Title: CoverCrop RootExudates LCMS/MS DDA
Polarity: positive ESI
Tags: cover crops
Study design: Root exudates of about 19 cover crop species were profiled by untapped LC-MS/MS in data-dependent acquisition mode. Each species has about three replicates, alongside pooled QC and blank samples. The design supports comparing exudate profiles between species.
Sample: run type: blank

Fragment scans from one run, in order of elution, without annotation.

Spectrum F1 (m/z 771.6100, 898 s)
dominant	771.6149
trace	330.1733 464.2069 466.4482 515.3713 598.4380 623.4429 628.2330 692.5973 698.7256 731.4914 743.4470

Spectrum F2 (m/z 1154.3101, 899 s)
dominant	1154.3132
minor	373.1712 681.4331 780.6030 955.7699 1004.8527
trace	432.0889 448.1037 858.0619 1049.7610

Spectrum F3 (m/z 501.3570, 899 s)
dominant	501.3637
minor	162.0083 167.0527 209.0817 239.0973 273.1133 295.1692 303.1440 326.9592 460.9557
trace	281.0405

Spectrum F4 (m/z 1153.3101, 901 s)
dominant	343.1566 389.1448 431.1104 698.3141 751.3812 793.5270 797.8086 1068.9424 1084.9333

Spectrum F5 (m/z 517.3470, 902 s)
dominant	86.1036 104.1088 199.0077 248.0288 254.7709 265.1435 312.1385 314.0323 318.0747 450.2958

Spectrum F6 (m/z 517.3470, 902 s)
dominant	281.0540 433.1192
major	222.9182 280.2378 326.9648 347.9818 366.1682 441.7943 462.5128 501.2683

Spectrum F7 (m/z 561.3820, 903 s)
dominant	166.0624 242.9326
major	182.0763 191.1000 365.8108 387.0875 521.2753

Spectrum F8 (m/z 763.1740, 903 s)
dominant	763.1767
trace	147.0741 221.0982 223.0859 281.0533 282.0565 283.0563 284.0466 284.0602 299.1030 344.0137 359.0877 374.1404 397.9180 417.0376 417.0515 419.0279 424.9086 432.0912 434.0783 441.1481 452.8309 464.9699 503.1070 504.1031 505.3434 507.1060 540.9736 588.6091 605.4521

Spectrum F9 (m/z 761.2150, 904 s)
dominant	281.0515 283.0496 505.1049 761.2224
major	282.0498 342.0288 430.0964 504.1141 506.1017
minor	221.0868 223.0936 247.0177 282.0583 284.0452 285.0459 297.0966 298.1019 341.0190 344.0149 355.0722 356.0721 357.0580 358.0731 359.0721 416.0364 418.0290 419.0435 429.0910 431.0797 431.0959 431.1113 432.0870 432.1086 433.0965 507.1248
trace	505.1338

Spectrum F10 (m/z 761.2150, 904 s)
dominant	281.0535 283.0493
major	282.0475 341.0265 431.0886 432.0869 505.1121 761.2211
minor	151.0513 221.0891 223.0865 282.0611 283.0660 284.0447 284.0527 284.0716 343.0060 355.0678 355.0927 356.0765 357.0634 359.0674 416.0421 417.0389 429.0921 430.0996 433.0863 504.1090 506.0992 507.1025
trace	305.2464 358.0487 386.3283 478.0090 506.1220 617.9576

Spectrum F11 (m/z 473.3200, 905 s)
dominant	446.2342
major	183.0546 433.3279 436.1992
minor	219.0592 269.9586 285.8788 359.2091 433.3817

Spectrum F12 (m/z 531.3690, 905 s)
dominant	344.2175
major	104.1046 215.0658 231.0979 235.0470 280.1298 289.0483 322.0186 384.0695 412.2222

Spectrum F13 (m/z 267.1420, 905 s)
dominant	98.9840
major	98.9906
minor	225.1579
trace	80.9707 174.1317 252.1222

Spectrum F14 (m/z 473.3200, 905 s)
dominant	226.9526
major	183.0692
minor	167.0804 245.0775 328.9557

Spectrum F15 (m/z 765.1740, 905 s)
dominant	765.1788
trace	344.0162 345.0102 455.3480 597.3137 636.7495 649.1312 673.5020 683.8475 743.5607

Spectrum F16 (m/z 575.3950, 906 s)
dominant	461.9177
major	419.2835 564.0850

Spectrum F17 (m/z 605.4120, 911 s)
dominant	399.2888
major	239.1319 357.1634 385.2300 514.0527 594.9653

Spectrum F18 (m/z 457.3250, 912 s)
dominant	135.0824 264.9680
major	105.0686 148.9845 183.9924 340.9821 400.9628 430.2476

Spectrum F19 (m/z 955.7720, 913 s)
dominant	849.0610
major	373.0813
minor	231.0926 375.7213 617.9162 657.4987 710.0449 953.3120

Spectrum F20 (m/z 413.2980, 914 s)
dominant	413.2948
minor	87.0471 96.9275 118.9657 207.0530 366.0808 382.2453

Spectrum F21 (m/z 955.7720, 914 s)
dominant	213.1862 223.8848
major	631.4533 787.8623 809.6654

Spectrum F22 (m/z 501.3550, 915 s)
dominant	295.1841
minor	166.1002 175.0340 244.9585 284.2208 305.1717 306.2125 418.1243

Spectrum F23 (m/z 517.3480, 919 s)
dominant	272.9711 319.9492 370.1428 403.0734 455.2662

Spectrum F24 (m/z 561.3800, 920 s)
dominant	273.1554 439.8159
major	410.1841

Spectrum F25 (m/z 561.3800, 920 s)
dominant	243.0371 366.9665 425.1519 472.8597 516.2960
major	504.8016 559.6692

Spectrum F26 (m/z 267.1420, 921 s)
dominant	98.9877
trace	251.0712

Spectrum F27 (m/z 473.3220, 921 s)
dominant	271.1927 429.2633 446.2255
major	303.0760 321.1039 329.1714 418.2532

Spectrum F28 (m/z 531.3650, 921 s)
dominant	232.0620 344.1116 399.1792 450.1704
major	156.0505

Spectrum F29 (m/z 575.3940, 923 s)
dominant	575.3876
major	323.6668
minor	317.1984 444.9730 493.9445 531.2748 573.5687

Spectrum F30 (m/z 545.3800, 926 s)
dominant	230.0161 305.1682
major	297.1406 325.1314 500.2945 505.9853

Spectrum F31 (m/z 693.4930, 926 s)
dominant	693.4866
trace	142.0765 369.0902 496.3134 558.9956 619.4352 652.9548

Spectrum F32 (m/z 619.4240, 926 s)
dominant	328.0056

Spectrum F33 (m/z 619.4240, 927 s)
dominant	123.9462
major	133.9919 307.1398 452.9480 453.3627 466.9645 487.1205 505.9618 579.4688

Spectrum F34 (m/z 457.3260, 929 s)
dominant	103.0139 440.2752
major	273.1155 287.1579 381.1495 432.5044 457.3206

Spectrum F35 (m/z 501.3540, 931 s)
dominant	277.1700 295.1741
minor	127.0711 203.1077 213.0228 231.1268 247.0277 482.5281

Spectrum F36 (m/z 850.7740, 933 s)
dominant	850.7695
trace	357.1320 484.2577 599.5018 725.4917 767.0187 819.5363

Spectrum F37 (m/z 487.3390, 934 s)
dominant	144.1503 177.1163 314.9793 361.2194 461.2346

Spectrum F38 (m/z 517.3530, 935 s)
dominant	175.9656 304.1198 463.2505
major	179.0330 322.1110 326.9571 515.5268

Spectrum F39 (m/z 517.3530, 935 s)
dominant	184.9737 331.1737 433.1680 462.2345
major	230.1377 261.1082

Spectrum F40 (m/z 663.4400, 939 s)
dominant	607.3986
major	495.2665 551.3271 552.3418 608.3867
minor	283.1801 300.9980 425.2395 496.2679 496.2826 552.3214 607.4225 610.6709
trace	321.2533 439.2069 469.7522 542.2042 588.3757
